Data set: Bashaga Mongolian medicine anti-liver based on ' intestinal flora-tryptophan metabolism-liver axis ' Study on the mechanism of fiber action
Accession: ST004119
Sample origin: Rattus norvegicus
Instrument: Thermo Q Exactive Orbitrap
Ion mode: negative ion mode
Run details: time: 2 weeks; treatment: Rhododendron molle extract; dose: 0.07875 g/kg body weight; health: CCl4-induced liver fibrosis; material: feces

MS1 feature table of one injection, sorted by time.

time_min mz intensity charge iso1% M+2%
0.16 115.9195 7.9e5 - - -
0.38 117.9274 6.7e5 - - -
0.52 117.9274 6.9e5 - - -
0.77 115.9194 6.8e5 1 5 -
0.77 117.9274 6.5e5 - - -
1.03 117.9274 6.9e5 - - -
1.06 146.9375 6.0e5 - - -
1.13 209.9484 4.2e6 1 11 13
1.13 115.9194 1.7e6 - - -
1.13 134.8934 9.9e5 - - -
1.17 272.9589 3.7e7 1 28 27
1.17 289.9489 2.0e7 1 26 27
1.17 158.9775 1.4e7 1 2 15
1.17 386.9391 1.1e7 1 40 41
1.17 306.9391 1.0e7 1 25 25
1.17 288.9363 6.3e6 1 10 13
1.17 402.9165 5.4e6 1 28 28
1.17 244.9637 4.4e6 1 27 31
1.17 130.9824 2.6e6 1 3 -
1.17 516.8968 2.5e6 - - -
1.17 500.9195 2.4e6 - - -
1.17 262.9299 2.4e6 1 25 55
1.17 472.9244 2.2e6 - - -
1.17 403.9292 1.8e6 1 41 44
1.17 159.9782 1.7e6 1 13 -
1.17 474.9221 1.4e6 - - -
1.17 305.9264 1.4e6 - - -
1.17 278.9441 1.3e6 1 24 26
1.17 114.9875 1.3e6 1 13 15
1.17 279.9203 1.1e6 1 26 57
1.17 358.9442 1.1e6 - - -
1.17 419.9068 1.1e6 - - -
1.17 426.9186 1.0e6 - - -
1.17 518.8938 9.5e5 - - -
1.17 275.9058 9.3e5 1 15 16
1.17 276.9536 7.3e5 - - -
1.17 304.9076 7.1e5 1 24 29
1.17 418.8915 7.1e5 1 22 42
1.17 390.9330 6.3e5 - - -
1.17 298.8835 6.2e5 - - -
1.17 146.9601 6.2e5 - - -
1.20 192.9580 3.8e6 1 12 14
1.20 175.9677 3.4e6 1 13 14
1.20 261.9540 2.2e6 1 30 29
1.20 428.9160 6.0e5 - - -
1.27 178.9770 1.3e7 1 3 3
1.27 206.9721 4.7e6 - - -
1.27 115.9195 3.7e6 - - -
1.27 150.9818 1.2e6 - - -
1.27 134.9868 1.0e6 - - -
1.27 132.9223 9.1e5 - - -
1.27 259.0785 8.3e5 1 14 -
1.27 132.8667 6.8e5 - - -
1.27 408.9337 6.0e5 - - -
1.31 226.9656 4.0e6 1 12 -
1.31 112.9844 2.4e6 - - -
1.31 294.9532 1.6e6 - - -
1.31 310.9273 1.3e6 - - -
1.31 378.9150 1.1e6 - - -
1.31 394.8888 1.0e6 - - -
1.31 128.9584 8.8e5 - - -
1.31 326.9016 7.2e5 - - -
1.31 264.9343 5.8e5 - - -
1.34 129.9746 8.0e5 - - -
1.42 146.9649 1.8e6 - - -
1.45 219.8448 1.3e6 - - -
1.45 124.0062 7.8e5 - - -
1.45 132.0290 6.5e5 - - -
1.49 197.8072 1.3e7 1 2 47
1.49 195.8103 1.1e7 - - -
1.49 201.8013 1.3e6 - - -
1.49 226.0386 1.0e6 1 8 4
1.52 146.0448 1.1e7 1 6 1
1.52 215.0322 2.0e6 1 7 34
1.52 128.0341 1.4e6 1 5 -
1.52 235.9415 9.4e5 - - -
1.56 131.0814 3.2e6 1 6 -
1.56 174.0875 3.2e6 1 6 -
1.56 134.8935 2.2e6 - - -
1.56 179.0552 6.9e5 1 9 -
1.56 136.8905 6.7e5 - - -
1.59 256.0592 1.2e6 1 7 32
1.59 227.0227 7.9e5 1 6 -
1.59 117.9274 7.0e5 - - -
1.59 305.9179 5.8e5 - - -
1.63 273.9105 2.3e6 1 4 61
1.63 197.0118 7.6e5 - - -
1.67 308.0987 9.8e5 1 14 -
1.70 185.0212 1.8e6 1 4 -
1.70 283.0783 1.6e6 1 9 -
1.70 119.0337 7.7e5 - - -
1.70 404.1045 6.6e5 - - -
1.77 187.1081 7.1e5 1 10 -
1.88 209.9485 6.7e5 1 15 14
1.88 178.9769 6.3e5 - - -
1.88 241.8987 6.0e5 - - -
2.02 146.9376 6.3e5 1 2 -
2.10 115.9195 6.7e5 - - -
2.13 243.8991 3.1e6 1 0 38
2.24 222.8294 8.8e5 - - -
2.24 224.8265 8.2e5 - - -
2.28 146.0448 1.4e6 1 5 -
2.31 197.8515 6.9e5 1 7 49
2.35 115.9195 9.5e5 - - -
2.46 134.0461 1.3e6 1 6 -
2.49 243.0620 8.8e5 1 10 -
2.49 117.9274 6.2e5 - - -
2.53 111.0187 1.4e6 1 4 -
2.64 117.9275 7.4e5 - - -
2.67 235.9258 6.3e5 1 5 -
2.74 135.0301 3.6e6 1 5 5
2.74 167.0201 2.8e6 - - -
2.74 158.0449 1.8e6 - - -
2.74 115.9195 1.6e6 - - -
2.74 250.9513 6.8e5 - - -
2.74 290.0883 6.2e5 - - -
2.78 151.0251 1.2e7 1 5 -
2.78 128.0342 1.7e6 - - -
2.78 191.0012 1.4e6 - - -
2.78 160.0606 1.2e6 - - -
2.78 264.0184 8.2e5 - - -
2.78 457.1201 6.5e5 1 19 -
2.81 188.0557 3.1e6 1 6 -
2.81 292.1039 2.3e6 1 12 -
2.81 206.9963 2.0e6 1 8 -
2.81 392.0292 9.2e5 1 16 -
2.81 254.0705 9.2e5 - - -
2.81 142.0499 7.8e5 - - -
2.81 227.0670 5.9e5 - - -
2.85 182.0451 1.1e7 1 8 -
2.85 138.0550 3.7e6 1 7 -
2.85 251.0785 3.2e6 1 9 2
2.85 267.0736 1.6e6 - - -
2.88 181.0360 3.0e6 1 3 -
2.92 241.0828 9.4e5 1 11 -
2.95 165.0409 6.2e5 - - -
2.95 202.0715 5.8e5 1 9 -
2.99 131.0339 1.7e6 - - -
2.99 156.0657 8.9e5 - - -
2.99 307.0858 7.9e5 1 12 -
2.99 274.0935 6.1e5 1 13 -
3.02 218.1030 4.9e6 1 10 -
3.02 222.0404 1.8e6 - - -
3.06 233.1028 8.7e5 1 10 -
3.06 189.0762 6.0e5 - - -
3.09 217.1078 1.3e6 1 10 36
3.09 204.0297 7.6e5 - - -
3.09 198.0402 6.7e5 - - -
3.13 206.0454 4.4e6 1 11 -
3.13 160.0395 1.9e6 - - -
3.13 267.0910 6.2e5 1 12 -
3.17 184.0608 1.7e6 1 7 -
3.24 278.0671 9.6e5 1 16 -
3.27 134.8935 2.1e6 - - -
3.27 291.1273 1.2e6 - - -
3.27 346.1157 1.2e6 - - -
3.27 469.0811 1.1e6 1 21 -
3.27 303.1450 7.8e5 1 13 -
3.27 260.1041 6.3e5 - - -
3.27 136.8905 5.9e5 - - -
3.31 259.1187 1.1e6 1 12 -
3.31 281.1066 7.7e5 - - -
3.31 245.1393 7.6e5 1 13 -
3.31 257.1030 5.8e5 1 12 -
3.34 206.0452 7.1e7 1 11 -
3.34 162.0551 2.7e7 1 10 -
3.34 160.0394 9.0e6 1 11 -
3.34 305.9711 3.7e6 1 12 -
3.34 188.0345 1.7e6 - - -
3.34 333.1345 1.5e6 1 21 -
3.34 435.0808 1.4e6 - - -
3.34 269.0416 1.1e6 - - -
3.34 144.0444 1.0e6 - - -
3.34 296.6169 9.0e5 2 25 -
3.34 215.0920 7.8e5 - - -
3.34 319.0857 7.6e5 1 10 -
3.34 303.0909 6.1e5 1 16 -
3.34 271.0473 5.9e5 - - -
3.38 259.1550 2.1e6 1 15 -
3.38 309.1014 5.8e5 - - -
3.45 331.1193 1.7e6 1 17 -
3.49 287.1864 1.5e6 - - -
3.49 427.2336 6.7e5 1 24 -
3.49 177.0548 5.9e5 - - -
3.53 243.1236 2.0e7 1 13 1
3.53 229.1442 8.0e6 1 13 -
3.53 165.0184 4.0e6 1 9 -
3.53 361.2233 2.8e6 1 16 -
3.53 487.2372 2.0e6 1 29 -
3.53 195.0656 1.5e6 - - -
3.53 121.0283 1.0e6 - - -
3.56 144.0444 4.5e6 1 8 -
3.56 185.0270 1.1e6 - - -
3.56 307.1222 8.8e5 - - -
3.56 257.1394 7.4e5 1 19 -
3.56 740.4924 6.0e5 - - -
3.60 190.0502 2.0e6 - - -
3.60 307.0857 1.7e6 1 14 -
3.60 146.0600 1.7e6 - - -
3.60 379.2126 1.2e6 1 20 -
3.60 363.2390 9.7e5 1 20 -
3.60 287.1500 8.7e5 1 17 -
3.60 529.3385 8.3e5 1 31 -
3.63 241.1079 7.7e6 1 11 -
3.63 209.0449 3.6e6 1 10 -
3.63 227.1284 2.7e6 1 14 -
3.63 445.1140 2.2e6 1 23 -
3.63 369.1125 1.4e6 - - -
3.63 243.1599 1.2e6 - - -
3.63 237.0801 8.6e5 - - -
3.63 301.0718 7.6e5 - - -
3.63 313.1658 6.3e5 - - -
3.67 301.1655 5.1e7 1 16 2
3.67 593.3342 6.5e6 1 34 7
3.67 173.0810 3.3e6 - - -
3.67 383.1281 2.9e6 1 18 -
3.67 347.1499 2.0e6 - - -
3.67 285.1707 1.8e6 1 13 -
3.67 289.1656 1.7e6 1 15 -
3.67 371.1280 1.7e6 - - -
3.67 401.0907 1.5e6 - - -
3.67 649.2880 1.2e6 1 38 -
3.67 447.1300 1.0e6 1 25 -
3.67 381.1918 8.8e5 - - -
3.67 423.1694 7.5e5 1 21 -
3.67 405.1199 6.4e5 - - -
3.67 271.1552 6.3e5 1 13 -
3.70 387.1085 9.3e6 1 22 -
3.70 403.1033 4.3e6 1 24 -
3.70 299.1499 2.2e6 1 19 -
3.70 183.0654 8.9e5 - - -
3.70 275.1864 7.1e5 - - -
3.70 347.1152 7.0e5 - - -
3.74 385.1438 1.1e7 1 19 -
3.74 315.1239 7.2e6 1 17 -
3.74 162.0550 2.2e6 - - -
3.74 395.1710 1.4e6 - - -
3.74 359.2076 1.1e6 1 20 -
3.74 361.1295 1.1e6 1 22 -
3.74 131.0702 9.3e5 - - -
3.74 405.1586 7.3e5 1 18 -
3.74 383.0771 7.0e5 - - -
3.74 225.1128 7.0e5 - - -
3.77 329.1031 3.1e7 1 19 2
3.77 337.0388 2.0e6 - - -
3.77 659.2130 1.6e6 - - -
3.77 347.2438 1.6e6 1 18 -
3.77 392.0988 1.4e6 1 20 -
3.77 351.0849 1.4e6 1 17 -
3.77 389.1245 9.6e5 - - -
3.77 391.1403 9.0e5 - - -
3.77 429.0279 8.9e5 - - -
3.77 251.0595 7.8e5 - - -
3.77 403.2338 7.6e5 1 22 -
3.77 283.1187 5.9e5 - - -
3.81 285.1132 2.3e7 1 19 -
3.81 165.0547 4.5e6 1 10 -
3.81 343.2125 2.8e6 1 16 -
3.81 245.1392 2.1e6 1 15 -
3.81 241.1231 1.6e6 - - -
3.81 171.0653 1.2e6 - - -
3.81 121.0283 1.2e6 - - -
3.81 265.0751 8.7e5 - - -
3.81 121.0646 7.1e5 - - -
3.84 129.0545 3.7e6 1 5 -
3.84 273.1708 3.3e6 1 15 -
3.84 357.0980 1.5e6 - - -
3.84 551.3227 9.6e5 1 33 -
3.84 223.0969 8.9e5 - - -
3.84 195.0656 6.2e5 - - -
3.84 491.2858 6.1e5 - - -
3.88 187.0967 1.1e7 1 10 -
3.88 317.1968 1.2e6 1 18 -
3.88 527.3226 1.1e6 1 29 -
3.88 389.1639 8.1e5 1 21 -
3.88 492.2965 8.0e5 - - -
3.88 125.0960 7.8e5 - - -
3.88 365.2332 6.8e5 - - -
3.88 271.1915 6.4e5 - - -
3.88 472.2451 5.8e5 - - -
3.92 345.2281 3.2e6 1 19 -
3.92 297.0767 1.9e6 - - -
3.92 512.2684 1.6e6 1 24 -
3.92 500.2976 1.2e6 1 26 -
3.92 389.2546 8.6e5 1 26 -
3.92 287.1288 8.6e5 - - -
3.92 381.2282 8.5e5 - - -
3.92 275.1864 6.5e5 - - -
3.95 349.2019 6.4e5 - - -
3.99 423.2752 1.0e7 1 27 4
3.99 513.3433 8.1e5 - - -
3.99 503.3013 7.1e5 - - -
4.02 361.1657 4.2e6 1 20 -
4.02 376.1037 3.8e6 1 22 -
4.02 313.1081 3.6e6 1 20 -
4.02 393.1953 3.3e6 1 17 3
4.02 583.1818 3.2e6 1 29 8
4.02 355.1221 2.3e6 - - -
4.02 301.1444 2.1e6 1 19 -
4.02 537.3432 1.3e6 1 32 -
4.02 199.0968 1.1e6 - - -
4.02 393.2760 9.9e5 - - -
4.02 467.2648 9.1e5 1 26 -
4.02 387.2389 9.1e5 1 25 -
4.02 479.3013 8.3e5 1 30 -
4.02 375.2650 7.0e5 - - -
4.02 456.2716 6.6e5 - - -
4.02 430.2266 6.3e5 1 44 -
4.02 237.1127 5.8e5 - - -
4.06 421.2595 2.3e6 1 24 -
4.06 485.2212 1.2e6 1 29 -
4.06 343.1186 9.7e5 - - -
4.06 227.0920 6.3e5 - - -
4.10 363.1451 1.2e6 - - -
4.10 144.0443 9.0e5 - - -
4.13 201.1125 7.1e6 1 9 -
4.13 359.2704 9.9e5 - - -
4.13 427.3175 6.6e5 - - -
4.13 673.2907 6.4e5 1 40 -
4.17 363.2177 2.5e6 1 21 -
4.17 365.2331 2.4e6 1 25 -
4.17 365.1967 1.1e6 1 26 -
4.17 481.3171 1.1e6 1 35 -
4.17 517.3168 1.0e6 1 37 -
4.17 281.1392 7.7e5 - - -
4.17 551.2681 7.1e5 - - -
4.20 567.2631 8.4e5 1 40 -
4.20 195.8101 7.1e5 - - -
4.24 403.2488 7.1e5 1 24 -
4.24 498.2897 6.2e5 1 49 -
4.24 496.2736 5.8e5 1 29 -
4.28 423.2750 8.9e6 1 26 4
4.28 469.2804 3.9e6 1 29 -
4.28 403.2699 1.6e6 1 22 -
4.31 285.1131 7.5e6 1 19 -
4.31 345.2280 4.6e6 1 21 -
4.31 489.3221 2.1e6 - - -
4.31 511.3272 1.8e6 1 38 -
4.31 514.2839 1.2e6 - - -
4.31 535.3275 1.1e6 1 30 -
4.31 251.1285 9.1e5 - - -
4.35 305.1869 1.2e6 - - -
4.35 137.0232 6.8e5 - - -
4.38 409.1899 3.6e6 1 20 5
4.38 555.2990 9.2e5 1 30 -
4.38 473.3269 7.5e5 1 26 -
4.38 327.2175 6.0e5 1 23 -
4.42 331.2488 3.4e6 1 20 -
4.42 189.8572 1.2e6 - - -
4.42 214.8793 1.2e6 - - -
4.42 197.8071 9.1e5 - - -
4.42 199.8489 5.9e5 - - -
4.46 503.3378 1.8e6 1 42 -
4.46 215.1282 1.6e6 - - -
4.46 162.8380 1.1e6 - - -
4.46 143.8640 8.8e5 - - -
4.46 367.2488 8.4e5 - - -
4.46 271.1338 6.5e5 - - -
4.49 407.1744 3.0e6 1 20 -
4.49 187.8601 1.6e6 - - -
4.49 141.8669 1.5e6 - - -
4.49 197.8514 1.3e6 - - -
4.53 329.2331 2.0e6 1 20 -
4.53 485.2906 9.9e5 1 35 -
4.56 365.2330 3.0e6 1 26 -
4.60 407.2799 8.6e7 1 27 4
4.60 815.5667 5.9e7 1 55 17
4.60 393.1951 9.4e6 1 16 5
4.60 837.5481 4.6e6 1 52 13
4.60 553.2838 3.9e6 1 32 -
4.60 581.2784 3.0e6 1 33 -
4.60 401.0876 2.9e6 1 14 -
4.60 443.2566 2.6e6 1 25 30
4.60 301.2018 1.9e6 1 23 -
4.60 569.3147 1.6e6 1 28 -
4.60 567.2628 1.3e6 1 29 -
4.60 492.2581 1.2e6 1 26 -
4.60 813.5517 9.5e5 1 46 -
4.60 293.1062 7.8e5 - - -
4.60 853.5220 7.3e5 - - -
4.60 415.1784 7.1e5 - - -
4.60 453.3185 6.8e5 - - -
4.60 425.2907 6.5e5 - - -
4.60 227.1282 6.1e5 - - -
4.64 453.2855 1.1e8 1 29 5
4.64 297.1129 9.6e6 1 18 -
4.64 360.1087 7.0e6 1 22 3
4.64 475.2674 4.5e6 1 28 -
4.64 465.3216 4.1e6 1 26 7
4.64 357.1341 2.1e6 1 30 -
4.64 420.1297 1.7e6 1 24 -
4.64 391.1793 1.5e6 1 19 -
4.64 333.0897 1.1e6 - - -
4.64 327.1235 1.1e6 - - -
4.64 390.1193 9.6e5 - - -
4.64 553.2105 9.5e5 1 34 28
4.64 537.2368 9.0e5 1 29 -
4.64 895.5919 8.2e5 1 41 -
4.64 323.1861 7.9e5 - - -
4.64 132.8666 7.9e5 - - -
